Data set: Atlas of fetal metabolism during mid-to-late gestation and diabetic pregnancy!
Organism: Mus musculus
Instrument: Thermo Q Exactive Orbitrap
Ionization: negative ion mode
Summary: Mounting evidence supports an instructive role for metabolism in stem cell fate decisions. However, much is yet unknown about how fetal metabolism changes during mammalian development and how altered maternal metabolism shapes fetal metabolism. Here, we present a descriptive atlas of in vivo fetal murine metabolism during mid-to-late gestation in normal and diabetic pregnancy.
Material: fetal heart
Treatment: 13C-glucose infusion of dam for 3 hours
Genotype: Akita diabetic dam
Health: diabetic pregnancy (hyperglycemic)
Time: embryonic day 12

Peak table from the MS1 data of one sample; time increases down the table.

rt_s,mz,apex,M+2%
598,264.9076,1.3e4,-
598,272.0179,1.0e4,-
601,146.0444,2.2e5,-
601,190.0344,2.1e5,-
601,182.0083,1.4e5,-
601,168.9798,7.5e4,-
601,326.9797,7.0e4,-
601,188.9381,3.5e4,-
601,222.9987,3.2e4,-
601,172.9568,3.1e4,-
601,402.0095,2.9e4,-
601,307.9944,2.1e4,-
601,249.0144,1.7e4,-
601,187.0233,1.7e4,-
601,290.0285,1.5e4,-
601,206.9487,1.5e4,-
601,228.9309,1.3e4,-
601,204.9122,1.2e4,-
601,237.0395,1.2e4,-
601,138.9400,1.1e4,-
601,243.0864,1.1e4,-
605,338.0653,1.3e5,-
605,505.0752,3.5e4,-
605,211.9954,2.9e4,-
605,205.0132,2.8e4,-
605,182.9793,2.6e4,-
605,142.9794,2.3e4,-
605,154.0131,1.7e4,-
605,229.0708,1.2e4,-
608,236.0225,1.3e5,-
608,271.0565,1.2e5,-
608,655.1076,1.0e5,-
608,182.9551,7.2e4,-
608,217.0706,5.1e4,-
608,753.0831,4.1e4,-
608,182.9453,3.3e4,-
608,182.9301,2.9e4,-
608,251.0554,2.8e4,-
608,387.0433,2.5e4,-
608,671.0756,2.2e4,-
608,226.9679,2.0e4,-
608,144.0287,2.0e4,-
608,313.0031,1.9e4,-
608,693.1021,1.8e4,-
608,168.9711,1.6e4,-
608,569.5502,1.3e4,-
608,77.0130,1.2e4,-
608,245.0658,1.2e4,-
612,165.0391,2.0e5,-
612,731.1010,1.6e5,12
612,306.0660,9.1e4,-
612,822.2304,5.9e4,-
612,667.0626,5.6e4,46
612,649.0934,5.4e4,-
612,829.0758,3.0e4,-
612,682.1109,2.3e4,-
612,747.0674,2.1e4,-
612,630.1169,2.0e4,-
612,139.0386,1.9e4,-
612,318.0932,1.7e4,-
612,152.7869,1.6e4,-
612,99.9880,1.4e4,-
612,844.2118,1.4e4,-
612,920.2052,1.3e4,-
612,807.0951,1.2e4,-
612,226.9529,1.2e4,-
612,249.0032,1.2e4,-
612,172.0966,1.1e4,-
612,157.0604,1.1e4,-
612,221.1812,1.0e4,-
612,107.9327,8.8e3,-
615,588.0729,1.6e5,11
615,88.9951,7.7e4,-
615,320.0611,6.3e4,30
615,611.1943,4.9e4,-
615,254.9808,3.1e4,-
615,156.0036,3.1e4,-
615,745.1017,2.7e4,-
615,132.9935,2.5e4,-
615,275.0874,2.2e4,-
615,293.5331,2.1e4,-
615,287.9523,1.9e4,-
615,739.0838,1.9e4,-
615,671.1172,1.5e4,-
615,720.1068,1.5e4,-
615,112.0137,1.5e4,-
615,129.0372,9.6e3,-
618,210.9711,1.5e5,-
618,88.9772,1.0e5,-
618,220.9384,8.6e4,-
618,714.2423,7.8e4,-
618,288.9488,7.2e4,-
618,353.0033,7.1e4,-
618,208.9455,6.1e4,-
618,88.9893,5.9e4,-
618,300.0750,5.9e4,-
618,150.9609,4.8e4,-
618,88.9647,4.6e4,-
618,209.9748,4.1e4,-
618,144.9440,3.5e4,-
618,128.9665,3.3e4,-
618,554.1212,3.2e4,-
618,270.9383,3.1e4,-
618,89.0088,3.1e4,-
618,744.0812,2.7e4,-
618,88.9755,2.7e4,-
618,262.9525,2.2e4,-
618,736.2247,2.2e4,-
618,278.0308,1.8e4,-
618,184.9365,1.7e4,-
618,371.5374,1.4e4,-
618,120.0440,1.1e4,-
621,610.1109,7.9e4,-
621,182.9547,7.4e4,-
621,535.0823,6.4e4,-
621,201.1345,6.4e4,-
621,201.0393,3.8e4,-
621,204.9976,3.1e4,-
621,304.5521,2.6e4,-
621,228.9202,2.5e4,-
621,812.2149,2.5e4,-
621,297.2425,1.1e4,-
621,834.1968,1.1e4,-
625,169.9838,1.3e5,-
625,208.9362,1.2e5,-
625,261.0720,9.9e4,-
625,234.0034,5.7e4,-
625,290.0544,3.9e4,-
625,256.9697,3.5e4,-
625,198.0032,2.8e4,-
625,230.9185,2.0e4,-
625,184.9682,1.5e4,-
625,773.1947,1.3e4,-
628,264.9418,1.8e5,-
628,298.0261,1.7e5,-
628,218.9040,4.2e4,-
628,247.0562,4.1e4,-
628,180.9800,3.5e4,-
628,96.9619,3.2e4,-
628,246.0611,3.0e4,-
628,314.8853,1.9e4,-
628,186.9545,1.6e4,-
628,222.0405,1.5e4,-
628,99.0072,1.5e4,-
628,395.0864,1.3e4,-
632,308.0470,1.5e5,9
632,174.9361,1.1e5,-
632,314.8757,6.4e4,-
632,96.9481,5.9e4,-
632,152.9161,5.4e4,-
632,196.9305,5.4e4,-
632,336.8574,5.2e4,-
632,238.8908,5.0e4,-
632,232.8825,4.5e4,-
632,136.9511,4.1e4,-
632,136.9385,4.1e4,-
632,298.0357,4.0e4,-
632,406.0131,4.0e4,-
632,97.9580,3.9e4,-
632,288.9864,3.6e4,-
632,306.9969,3.4e4,-
632,320.0077,3.4e4,-
632,336.8672,3.3e4,-
632,96.9552,3.2e4,-
632,180.9414,3.1e4,-
632,260.8725,2.9e4,-
632,134.9145,2.7e4,-
632,427.9938,2.3e4,-
632,341.9895,2.3e4,-
632,320.0175,2.1e4,-
632,254.9029,1.8e4,-
632,232.8735,1.7e4,-
632,120.9364,1.7e4,-
632,254.8557,1.7e4,-
632,411.1462,1.6e4,-
632,96.9543,1.4e4,-
632,218.9128,9.7e3,-
632,248.0791,9.3e3,-
635,158.9331,1.3e5,-
635,216.9175,1.2e5,-
635,155.0083,8.9e4,-
635,203.0549,6.2e4,-
635,238.9000,5.0e4,-
635,94.9915,4.9e4,-
635,183.0284,4.9e4,-
635,254.9903,4.2e4,-
635,270.9247,3.3e4,-
635,192.9088,3.1e4,-
635,330.0289,2.6e4,-
635,254.8650,2.2e4,-
635,314.8949,2.1e4,-
635,176.9312,1.8e4,-
635,185.0264,1.6e4,-
635,174.9072,1.5e4,-
635,298.0452,1.2e4,-
635,231.0500,9.8e3,-
635,121.0427,8.8e3,-
635,198.9907,8.1e3,-
635,358.8488,8.1e3,-
638,224.0189,5.1e4,-
638,224.9054,4.6e4,-
638,158.0081,3.4e4,-
638,86.0233,3.2e4,-
638,260.8821,2.9e4,-
638,307.9847,1.7e4,-
638,286.0028,1.7e4,-
638,114.0182,1.5e4,-
638,258.8812,1.3e4,-
638,336.8769,1.2e4,-
642,442.0155,4.6e4,-
642,132.0283,3.0e4,-
642,354.0601,1.6e4,-
642,254.8745,1.6e4,-
642,232.8922,1.2e4,-
642,166.0764,1.1e4,-
642,264.8982,1.1e4,-
642,227.0915,8.5e3,-
645,130.0212,2.3e5,-
645,111.0073,1.3e5,-
645,482.9596,1.1e5,11
645,176.0180,1.1e5,-
645,85.0280,1.0e5,-
645,131.0245,8.2e4,-
645,136.0138,8.1e4,-
645,237.0395,4.0e4,-
645,112.0106,4.0e4,-
645,177.0215,2.9e4,-
645,504.9268,2.8e4,-
645,610.0879,2.4e4,-
645,86.0314,2.2e4,-
645,606.0742,2.2e4,-
645,181.0132,2.1e4,-
645,251.9609,2.0e4,-
645,219.0500,1.9e4,-
645,202.9328,1.4e4,-
645,402.9936,1.3e4,-
649,604.0678,7.0e4,-
649,187.0235,6.3e4,-
649,366.0252,4.3e4,-
649,262.0561,3.5e4,-
649,607.0780,2.0e4,-
649,198.9164,2.0e4,-
649,125.0230,1.4e4,-
649,172.9825,1.3e4,-
649,187.0598,1.0e4,-
649,140.9159,9.8e3,-
649,166.0602,9.7e3,-
649,242.1024,8.4e3,-
653,94.9915,5.4e4,-
653,152.9256,4.6e4,-
653,190.9975,3.8e4,-
653,154.9640,3.7e4,-
653,238.9101,3.0e4,-
653,163.0137,2.1e4,-
653,207.0034,2.1e4,-
653,220.8986,1.7e4,-
653,504.9428,1.2e4,-
653,244.0453,9.7e3,-
653,280.8813,9.1e3,-
653,309.0600,8.4e3,-
653,253.0797,8.4e3,-
656,182.9370,8.2e4,-
656,216.9273,6.4e4,-
656,157.0128,4.5e4,-
656,180.9509,3.4e4,-
656,260.8915,3.4e4,-
656,182.8956,3.3e4,-
656,307.9943,3.0e4,-
656,136.9481,3.0e4,-
656,139.9975,2.8e4,-
656,300.8839,1.6e4,-
656,446.0685,1.3e4,-
656,282.9056,1.2e4,-
656,294.8669,1.2e4,-
656,179.0087,9.1e3,-
659,224.9147,8.6e4,-
659,192.9183,5.2e4,-
659,258.8908,2.8e4,-
659,347.9867,1.7e4,-
659,280.8724,1.5e4,-
659,428.0153,1.4e4,-
659,166.0603,1.0e4,-
659,144.1097,8.9e3,-
659,164.0339,8.4e3,-
663,183.0032,1.7e5,-
663,139.0134,1.5e5,-
663,158.9426,1.3e5,-
663,308.0565,1.1e5,-
663,286.0124,5.6e4,-
663,184.9883,2.7e4,-
663,167.9429,2.0e4,-
663,205.0340,1.9e4,-
663,123.9450,1.5e4,-
663,128.0703,1.5e4,-
663,95.0236,1.3e4,-
663,173.9563,1.2e4,-
663,314.9046,1.1e4,-
663,236.9205,9.9e3,-
663,134.9240,9.6e3,-
663,169.1217,9.1e3,-
663,232.9237,8.9e3,-
666,304.0778,1.6e5,-
666,172.9566,1.1e5,-
666,304.0600,3.8e4,-
666,326.0594,2.7e4,-
666,189.1235,2.1e4,-
666,481.9758,1.9e4,-
666,330.0384,1.5e4,-
666,213.0026,9.9e3,-
666,185.0441,9.7e3,-
666,145.0127,9.1e3,-
666,449.9972,9.0e3,-
670,131.0811,2.4e5,-
670,170.9956,1.1e5,-
670,251.0404,3.5e4,-
670,205.0496,1.5e4,-
670,273.0224,1.3e4,-
670,462.0653,1.2e4,-
670,215.0640,1.1e4,-
670,336.8865,1.1e4,-
670,305.0467,1.0e4,-
670,254.9122,9.4e3,-
670,174.9532,8.8e3,-
673,96.9586,5.6e4,-
673,198.0143,2.4e4,-
673,171.0735,2.3e4,-
673,126.0294,1.5e4,-
673,178.0246,1.5e4,-
673,116.9815,1.4e4,-
673,285.1537,1.3e4,-
673,161.0919,1.3e4,-
673,189.0718,1.2e4,-
673,265.1471,1.1e4,-
673,125.0593,9.4e3,-
673,406.0330,9.3e3,-
673,343.0099,8.3e3,-
677,161.0077,1.3e5,-
677,422.0862,5.5e4,-
677,313.0147,1.1e4,-
677,201.0756,1.1e4,-
677,106.0396,1.0e4,-
677,136.0389,8.4e3,-
680,386.0325,1.3e4,-
680,156.9475,1.1e4,-
684,223.0235,4.0e4,-
684,264.9076,2.9e4,-
684,197.0080,1.9e4,-
684,196.9276,1.8e4,-
684,240.8889,1.7e4,-
684,328.8783,1.6e4,-
684,262.8520,1.5e4,-
684,316.8467,1.4e4,-
684,260.8512,1.2e4,-
684,256.8532,1.2e4,-
684,190.9176,9.7e3,-
684,266.0373,8.7e3,-
687,237.8702,2.4e5,-
687,234.8712,2.2e5,-
687,239.8705,1.5e5,-
687,242.8719,1.4e5,-
687,236.8694,1.4e5,-
687,162.8920,1.1e5,-
687,160.8912,7.4e4,-
687,159.8925,6.9e4,-
687,156.8934,6.5e4,-
687,163.9976,6.2e4,-
687,164.8940,4.9e4,-
687,161.8926,4.5e4,-
687,158.8917,3.7e4,-
687,241.8692,1.9e4,-
687,318.8472,1.8e4,-
687,259.8525,1.2e4,-
687,315.8474,1.2e4,-
687,312.8481,1.1e4,-
687,260.1284,9.5e3,-
687,266.0098,9.2e3,-
687,314.8471,8.9e3,-
691,127.0134,1.3e4,-
691,154.9459,1.2e4,-
691,429.2340,1.2e4,-
691,284.0478,1.1e4,-
691,95.0124,8.6e3,-
694,156.0036,1.2e5,-
694,112.0137,2.7e4,-
694,417.2343,2.5e4,-
694,184.9305,2.4e4,-
694,184.9517,2.1e4,-
694,141.0542,8.2e3,-
698,585.0452,1.1e5,-
698,582.0350,7.0e4,-
698,601.0078,6.9e4,17
698,173.0078,6.8e4,-
698,622.9898,3.0e4,-
698,584.0416,2.7e4,-
698,289.0090,2.0e4,-
698,607.0282,1.6e4,-
698,402.9935,1.6e4,-
698,187.1190,1.6e4,-
698,604.0177,1.6e4,-
698,698.9838,1.5e4,-
